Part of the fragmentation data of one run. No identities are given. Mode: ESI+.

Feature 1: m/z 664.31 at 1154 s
ions = {149.0598: 21, 151.0757: 19, 151.1119: 22, 153.0910: 20, 165.0911: 88, 167.0704: 39, 169.1011: 33, 173.0599: 100, 175.0756: 48, 177.1123: 36, 179.1066: 28, 185.0964: 18, 195.0805: 24, 197.0962: 20, 197.1172: 29, 209.1171: 20, 213.0910: 18, 239.1275: 34, 241.0860: 17, 241.1424: 27, 285.1125: 28, 367.2126: 19}

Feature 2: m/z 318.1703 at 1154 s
ions = {57.0707: 6, 71.0863: 5, 89.0603: 4, 105.0338: 5, 173.0598: 100, 174.0631: 13, 211.1482: 10, 236.8781: 5, 316.3205: 8}

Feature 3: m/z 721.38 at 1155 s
ions = {155.0855: 17, 167.0704: 16, 169.1012: 72, 170.1045: 10, 173.0598: 36, 175.0756: 17, 177.1123: 13, 179.1067: 13, 195.0807: 12, 197.1173: 11, 209.1327: 15, 211.1481: 100, 212.1516: 18, 221.1328: 28, 223.1483: 16, 237.1277: 21, 239.1270: 11, 239.1441: 15, 241.1440: 13, 255.1379: 19, 283.1703: 16, 285.1117: 16}

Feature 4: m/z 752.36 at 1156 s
ions = {165.0911: 99, 167.0706: 47, 169.1008: 33, 173.0598: 100, 175.0756: 50, 177.1122: 49, 179.1066: 35, 185.0963: 18, 195.0804: 24, 197.0963: 23, 197.1172: 35, 209.1170: 19, 211.1482: 22, 213.0915: 17, 215.1064: 20, 217.0857: 24, 225.1120: 18, 239.1274: 47, 241.1429: 45, 255.1385: 21, 285.1113: 26, 367.2119: 28}

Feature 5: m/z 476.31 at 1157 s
ions = {105.0340: 13, 113.0601: 28, 121.0651: 4, 131.0703: 5, 133.0860: 100, 134.0894: 7, 167.0555: 7, 173.0595: 7, 175.0755: 7, 177.1123: 21, 211.1485: 4, 225.0426: 10, 239.0946: 9, 299.0617: 9}

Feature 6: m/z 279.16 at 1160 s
ions = {118.9428: 19, 136.9532: 14, 149.0233: 37, 160.9894: 48, 177.0050: 5, 179.0000: 100, 180.0024: 6}

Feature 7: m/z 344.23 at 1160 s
ions = {89.0603: 14, 98.9846: 100, 133.0860: 11, 174.9922: 38, 176.9890: 8, 251.0000: 5}

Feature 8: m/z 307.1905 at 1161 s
ions = {57.0708: 8, 71.0863: 8, 98.9847: 10, 149.0234: 100, 150.0268: 10, 164.9846: 8, 177.0548: 7, 189.0208: 6, 207.0315: 12}

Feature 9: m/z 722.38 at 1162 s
ions = {149.0597: 14, 155.0856: 18, 167.0703: 22, 169.1011: 76, 173.0599: 50, 175.0755: 25, 177.1123: 23, 179.1066: 17, 195.0803: 12, 197.0961: 13, 197.1171: 15, 209.1334: 14, 211.1481: 100, 212.1515: 16, 221.1329: 25, 237.1278: 17, 239.1271: 16, 239.1443: 14, 241.1419: 14, 255.1378: 20, 283.1711: 16, 285.1115: 14}

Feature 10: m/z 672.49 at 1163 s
ions = {167.0704: 7, 169.1012: 5, 173.0599: 17, 175.0757: 8, 177.1124: 5, 179.1067: 5, 195.0808: 4, 197.1175: 5, 217.0862: 4, 227.2006: 100, 228.2039: 17, 239.1278: 6, 241.1427: 6, 285.1115: 4}

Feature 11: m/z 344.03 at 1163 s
ions = {89.0603: 16, 98.9847: 100, 133.0861: 12, 174.9922: 38, 176.9891: 8, 251.0000: 5}

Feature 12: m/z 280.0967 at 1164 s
ions = {57.0707: 7, 90.9482: 7, 118.9429: 54, 136.9532: 41, 149.0233: 46, 150.0267: 4, 160.9895: 48, 177.0050: 4, 179.0001: 100, 180.0025: 7}

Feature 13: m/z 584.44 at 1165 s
ions = {133.0861: 13, 167.0705: 4, 171.1380: 9, 173.0597: 8, 175.0755: 5, 199.1693: 7, 217.0859: 5, 227.2005: 100, 228.2039: 15}

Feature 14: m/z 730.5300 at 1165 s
ions = {167.0703: 19, 169.1011: 15, 173.0599: 45, 175.0757: 25, 177.1122: 16, 179.1066: 14, 195.0803: 11, 197.1171: 15, 239.1274: 16, 241.1425: 14, 285.1118: 13, 430.3531: 15, 448.3629: 21, 474.3783: 16, 492.3894: 30, 536.4159: 31, 580.4424: 28, 624.4684: 25, 668.4951: 19, 712.5208: 57, 713.5248: 23, 730.5311: 100}

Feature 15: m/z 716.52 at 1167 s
ions = {149.0599: 6, 151.0755: 5, 151.1118: 6, 153.0910: 5, 167.0704: 12, 169.1012: 11, 173.0598: 27, 175.0757: 15, 177.1124: 10, 179.1066: 8, 195.0807: 6, 197.0964: 5, 197.1174: 9, 211.1483: 12, 212.1519: 5, 217.0859: 6, 219.1011: 5, 227.2005: 100, 228.2039: 16, 239.1278: 10, 241.1425: 10, 285.1112: 7}

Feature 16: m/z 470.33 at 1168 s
ions = {105.0340: 8, 113.0601: 29, 121.0651: 4, 133.0860: 13, 171.1379: 100, 172.1412: 12, 173.0597: 10}

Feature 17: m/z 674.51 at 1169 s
ions = {149.0598: 8, 151.0754: 7, 151.1118: 8, 167.0704: 11, 169.1010: 9, 171.1381: 6, 173.0598: 32, 175.0756: 14, 177.1124: 8, 179.1065: 9, 185.0965: 5, 195.0807: 8, 197.0964: 6, 197.1174: 10, 199.1693: 6, 217.0858: 6, 227.2005: 100, 228.2039: 21, 239.1277: 15, 241.0862: 6, 241.1430: 12, 285.1118: 12}

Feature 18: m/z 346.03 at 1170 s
ions = {89.0602: 10, 98.9846: 100, 133.0860: 7, 174.9921: 30, 176.9890: 12}

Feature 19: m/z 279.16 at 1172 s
ions = {118.9428: 19, 136.9532: 13, 149.0233: 40, 160.9894: 48, 177.0049: 5, 179.0000: 100, 180.0023: 6}

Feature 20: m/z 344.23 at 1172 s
ions = {89.0603: 18, 98.9846: 100, 133.0860: 14, 174.9922: 37, 176.9891: 8, 251.0000: 5}

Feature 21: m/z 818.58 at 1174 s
ions = {169.1011: 12, 173.0598: 47, 175.0755: 21, 177.1124: 15, 179.1068: 12, 239.1275: 17, 241.1423: 14, 430.3528: 14, 474.3789: 14, 492.3896: 17, 536.4158: 26, 580.4426: 40, 581.4472: 13, 624.4687: 47, 625.4714: 18, 668.4943: 40, 669.4981: 17, 712.5204: 27, 756.5475: 15, 800.5728: 36, 801.5775: 18, 818.5836: 100}

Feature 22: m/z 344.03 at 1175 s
ions = {89.0603: 16, 98.9846: 100, 133.0860: 13, 174.9922: 39, 176.9890: 8, 250.9999: 5}

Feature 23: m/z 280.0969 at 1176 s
ions = {57.0708: 10, 90.9483: 7, 118.9429: 58, 136.9533: 38, 149.0234: 59, 150.0268: 6, 160.9895: 57, 179.0002: 100, 180.0025: 7}

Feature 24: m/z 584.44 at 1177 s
ions = {133.0861: 11, 171.1381: 8, 173.0597: 9, 175.0756: 4, 199.1694: 6, 217.0858: 4, 227.2006: 100, 228.2039: 16}

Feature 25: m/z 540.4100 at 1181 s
ions = {113.0601: 21, 133.0861: 9, 171.1380: 13, 173.0595: 5, 199.1693: 10, 227.2005: 100, 228.2039: 17, 299.0616: 8, 300.0622: 7, 301.0594: 11}

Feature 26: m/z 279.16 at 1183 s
ions = {118.9428: 18, 136.9532: 12, 149.0233: 53, 150.0266: 5, 160.9894: 46, 177.0048: 5, 179.0000: 100, 180.0025: 6}

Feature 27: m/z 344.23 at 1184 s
ions = {89.0603: 16, 98.9846: 100, 133.0860: 12, 174.9922: 38, 176.9890: 8, 250.9999: 5}

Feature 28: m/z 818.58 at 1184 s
ions = {169.1012: 9, 173.0598: 32, 175.0757: 16, 241.1424: 10, 386.3258: 9, 430.3525: 14, 474.3789: 13, 492.3889: 14, 536.4155: 27, 537.4191: 9, 580.4419: 42, 581.4455: 13, 624.4680: 45, 625.4714: 17, 668.4940: 43, 669.4976: 18, 712.5202: 24, 713.5217: 11, 756.5457: 12, 800.5728: 27, 801.5770: 14, 818.5832: 100}

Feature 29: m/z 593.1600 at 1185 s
ions = {133.0861: 38, 167.0557: 16, 167.0704: 13, 169.1011: 9, 173.0597: 26, 175.0754: 13, 177.1124: 9, 239.0950: 35, 268.9779: 14, 285.0095: 100, 286.0099: 23, 287.0070: 11, 299.0616: 46, 300.0620: 11, 303.0201: 18, 344.9763: 10, 355.0698: 53, 356.0703: 17, 357.0685: 9, 418.9951: 16, 562.2996: 15, 577.1345: 16}

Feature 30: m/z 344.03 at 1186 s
ions = {89.0603: 15, 98.9846: 100, 133.0860: 12, 174.9922: 37, 176.9890: 8, 250.9998: 5}

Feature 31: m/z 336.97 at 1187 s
ions = {89.0603: 12, 144.0112: 6, 149.0234: 34, 171.1380: 100, 172.1414: 9, 208.8829: 6, 218.8671: 5, 222.8986: 10, 226.8935: 12, 234.8820: 5, 235.0626: 7, 236.8777: 62, 240.9091: 16, 252.8931: 7, 253.8792: 16, 254.8883: 91, 255.8901: 6, 277.1097: 5, 291.1043: 10, 295.9271: 23, 296.9330: 6, 308.8996: 8}

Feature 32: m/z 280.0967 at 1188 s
ions = {57.0707: 7, 90.9482: 7, 118.9428: 58, 136.9532: 38, 149.0233: 44, 150.0267: 5, 160.9894: 51, 179.0001: 100, 180.0025: 7}

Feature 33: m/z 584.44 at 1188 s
ions = {133.0861: 11, 171.1381: 8, 173.0598: 7, 199.1694: 6, 227.2006: 100, 228.2039: 16}

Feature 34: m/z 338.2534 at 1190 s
ions = {57.0707: 12, 171.1380: 100, 172.1413: 13, 226.8935: 5, 236.8778: 12, 240.9091: 4, 253.8797: 4, 254.8883: 25}

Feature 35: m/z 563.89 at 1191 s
ions = {125.0001: 31, 133.0861: 100, 167.0706: 11, 169.0261: 24, 169.1009: 9, 173.0596: 28, 175.0756: 22, 177.1124: 23, 195.0802: 10, 197.1168: 8, 239.1272: 9, 241.1425: 7, 285.1116: 10, 316.2842: 9, 360.3110: 11, 404.3373: 9, 425.8275: 16, 430.3524: 8, 443.8376: 9, 474.3798: 8, 481.8164: 11, 518.4036: 7}

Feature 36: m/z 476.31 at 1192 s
ions = {103.0759: 4, 105.0339: 13, 113.0601: 24, 121.0649: 5, 131.0706: 4, 133.0860: 100, 134.0894: 7, 167.0556: 8, 173.0593: 4, 175.0756: 6, 177.1121: 21, 225.0426: 9, 239.0950: 9, 299.0620: 9}

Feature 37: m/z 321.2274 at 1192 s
ions = {57.0707: 15, 149.0233: 5, 171.1378: 100, 172.1411: 12, 208.8828: 19, 218.8680: 5, 221.0469: 5, 224.8981: 4, 226.8932: 35, 236.8778: 5, 253.8802: 25}

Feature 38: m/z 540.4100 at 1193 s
ions = {113.0600: 21, 133.0860: 10, 171.1379: 22, 173.0592: 5, 199.1691: 9, 227.2004: 100, 228.2038: 16, 299.0613: 5, 300.0617: 4, 301.0595: 6, 316.2841: 4, 360.3108: 4}

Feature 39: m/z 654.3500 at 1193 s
ions = {149.0596: 10, 151.1117: 11, 167.0703: 13, 169.0261: 10, 169.1010: 27, 173.0597: 38, 175.0756: 21, 177.1125: 15, 179.1066: 13, 197.0961: 36, 197.1170: 19, 215.1067: 24, 225.0914: 27, 227.2004: 100, 228.2038: 10, 239.1273: 16, 241.1216: 14, 241.1435: 15, 243.1013: 12, 259.1328: 16, 285.1111: 11, 287.1274: 27}

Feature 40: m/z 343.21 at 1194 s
ions = {89.0603: 31, 98.9846: 100, 133.0860: 23, 174.9921: 45, 177.1121: 5, 250.9999: 8, 343.2086: 22}

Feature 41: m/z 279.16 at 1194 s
ions = {118.9428: 18, 136.9532: 14, 149.0233: 45, 150.0266: 4, 160.9894: 47, 177.0049: 4, 179.0000: 100, 180.0024: 7}

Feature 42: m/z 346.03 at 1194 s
ions = {89.0602: 14, 98.9846: 100, 133.0860: 10, 174.9921: 29, 176.9890: 11}

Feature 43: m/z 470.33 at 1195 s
ions = {105.0339: 7, 113.0601: 14, 133.0860: 10, 171.1379: 100, 172.1412: 12, 173.0596: 5}

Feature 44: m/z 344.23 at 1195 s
ions = {89.0603: 22, 98.9846: 100, 133.0860: 15, 174.9921: 37, 176.9890: 8, 250.9998: 5}

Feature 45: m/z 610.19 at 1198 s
ions = {133.0860: 45, 151.1117: 10, 167.0556: 20, 173.0596: 30, 175.0754: 16, 179.1065: 12, 197.1174: 15, 227.2004: 100, 228.2038: 10, 239.0949: 48, 241.1435: 11, 280.1306: 15, 285.0093: 78, 285.1117: 17, 286.0097: 17, 299.0614: 48, 300.0620: 13, 344.9760: 12, 355.0696: 92, 356.0702: 30, 357.0681: 13, 418.9944: 20}

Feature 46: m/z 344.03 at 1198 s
ions = {89.0603: 14, 98.9846: 100, 133.0860: 11, 174.9922: 38, 176.9890: 8, 251.0000: 5}

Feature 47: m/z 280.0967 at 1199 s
ions = {57.0707: 9, 90.9483: 7, 118.9429: 56, 136.9533: 38, 149.0234: 51, 150.0267: 6, 160.9895: 49, 179.0001: 100, 180.0025: 7}

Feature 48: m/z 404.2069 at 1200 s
ions = {69.0343: 16, 83.0498: 4, 93.0704: 7, 105.0703: 100, 106.0736: 9, 111.0445: 7, 121.0651: 54, 122.0684: 5, 129.0549: 9, 147.0652: 6, 149.0234: 9}

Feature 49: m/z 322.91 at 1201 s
ions = {89.0602: 4, 113.0601: 12, 149.0234: 17, 171.1380: 100, 172.1414: 13, 177.0548: 5, 208.8830: 30, 218.8681: 4, 221.0471: 5, 224.8981: 5, 226.8935: 59, 227.8948: 4, 236.8778: 6, 253.8805: 37, 254.8869: 8, 263.0939: 5, 264.8727: 5, 280.8672: 8, 281.8754: 19, 282.8813: 4}

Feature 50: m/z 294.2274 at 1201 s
ions = {57.0707: 20, 72.9378: 4, 90.9483: 8, 105.0339: 5, 130.9792: 10, 132.9584: 8, 148.9897: 13, 149.0232: 7, 150.9689: 14, 161.0962: 4, 171.1380: 100, 172.1413: 12, 175.0052: 15, 193.0159: 19, 226.8937: 7, 253.8801: 15}

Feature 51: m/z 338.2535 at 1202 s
ions = {57.0707: 10, 171.1380: 100, 172.1412: 13, 236.8777: 9, 254.8882: 18}

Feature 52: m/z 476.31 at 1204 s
ions = {105.0339: 14, 113.0601: 19, 119.0856: 5, 121.0651: 5, 131.0704: 5, 133.0860: 100, 134.0894: 6, 167.0558: 7, 173.0595: 6, 175.0755: 8, 177.1122: 18, 225.0426: 7, 239.0950: 8, 299.0612: 8, 316.2834: 5, 360.3106: 5}

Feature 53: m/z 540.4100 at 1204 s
ions = {113.0601: 17, 133.0861: 9, 171.1380: 14, 173.0598: 5, 199.1694: 10, 227.2005: 100, 228.2038: 16, 299.0615: 6, 300.0620: 5, 301.0593: 8}

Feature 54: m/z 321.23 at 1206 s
ions = {89.0603: 4, 90.9483: 4, 149.0234: 8, 171.1380: 100, 172.1414: 13, 179.0003: 5, 208.8830: 30, 218.8681: 5, 221.0471: 7, 224.8981: 7, 226.8935: 64, 236.8781: 10, 251.8860: 4, 253.8805: 38, 254.8885: 7, 263.0944: 6, 280.8669: 10, 281.8756: 22}

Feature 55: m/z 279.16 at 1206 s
ions = {118.9428: 19, 136.9532: 13, 149.0233: 37, 160.9895: 48, 171.1380: 5, 177.0050: 5, 179.0001: 100, 180.0025: 6}

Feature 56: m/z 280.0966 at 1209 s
ions = {57.0707: 7, 90.9483: 7, 118.9429: 56, 136.9532: 39, 149.0234: 46, 150.0267: 4, 160.9895: 50, 179.0001: 100, 180.0026: 7}

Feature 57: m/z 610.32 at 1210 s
ions = {133.0860: 44, 167.0555: 20, 169.1011: 15, 173.0594: 25, 175.0754: 14, 197.0961: 19, 197.1171: 14, 215.1068: 14, 225.0911: 13, 227.2004: 100, 239.0947: 50, 280.1305: 19, 285.0093: 87, 286.0096: 18, 287.1272: 16, 299.0614: 57, 300.0620: 13, 344.9758: 14, 355.0696: 96, 356.0701: 32, 357.0680: 16, 418.9948: 21}

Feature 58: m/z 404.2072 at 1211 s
ions = {69.0342: 15, 83.0498: 4, 93.0704: 7, 105.0703: 100, 106.0735: 10, 111.0444: 6, 121.0650: 54, 122.0683: 5, 129.0547: 9, 147.0651: 6, 149.0233: 5}

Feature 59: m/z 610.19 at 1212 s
ions = {133.0861: 45, 167.0556: 19, 169.1009: 15, 173.0595: 24, 175.0756: 13, 182.1540: 13, 197.0963: 18, 215.1067: 12, 225.0910: 12, 227.2005: 100, 239.0949: 49, 280.1308: 19, 285.0095: 79, 286.0103: 19, 287.1275: 14, 299.0616: 49, 300.0618: 13, 344.9758: 11, 355.0697: 95, 356.0704: 31, 357.0678: 14, 418.9952: 21}

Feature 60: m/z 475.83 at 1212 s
ions = {105.0339: 10, 113.0600: 16, 121.0647: 4, 133.0860: 100, 134.0891: 7, 167.0554: 6, 171.1378: 4, 173.0599: 5, 175.0755: 8, 177.1120: 18, 225.0431: 8, 239.0949: 8, 298.2732: 4, 299.0614: 8, 316.2840: 13, 342.2985: 5, 360.3110: 14, 386.3271: 6, 404.3362: 9, 430.3533: 9, 448.3625: 6, 470.2948: 4}

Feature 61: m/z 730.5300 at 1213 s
ions = {173.0597: 27, 175.0755: 14, 175.1327: 10, 239.1276: 9, 386.3267: 9, 430.3535: 13, 448.3636: 18, 474.3777: 16, 492.3897: 29, 493.3929: 9, 518.4052: 10, 536.4166: 31, 537.4177: 10, 558.3506: 10, 580.4416: 24, 624.4680: 23, 625.4738: 10, 668.4953: 19, 669.4991: 10, 712.5206: 52, 713.5241: 19, 730.5310: 100}

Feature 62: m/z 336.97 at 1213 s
ions = {89.0603: 6, 149.0234: 14, 171.1380: 100, 172.1413: 9, 226.8936: 4, 236.8778: 26, 240.9091: 7, 253.8792: 7, 254.8883: 38, 295.9269: 10}

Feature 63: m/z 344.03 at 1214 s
ions = {89.0603: 14, 98.9846: 100, 133.0860: 11, 174.9922: 38, 176.9890: 8, 250.9999: 5}

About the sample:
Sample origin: Theonella swinhoei
Acquired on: Q Exactive
Strain: yellow chemotype
Material: whole sponge
Dataset: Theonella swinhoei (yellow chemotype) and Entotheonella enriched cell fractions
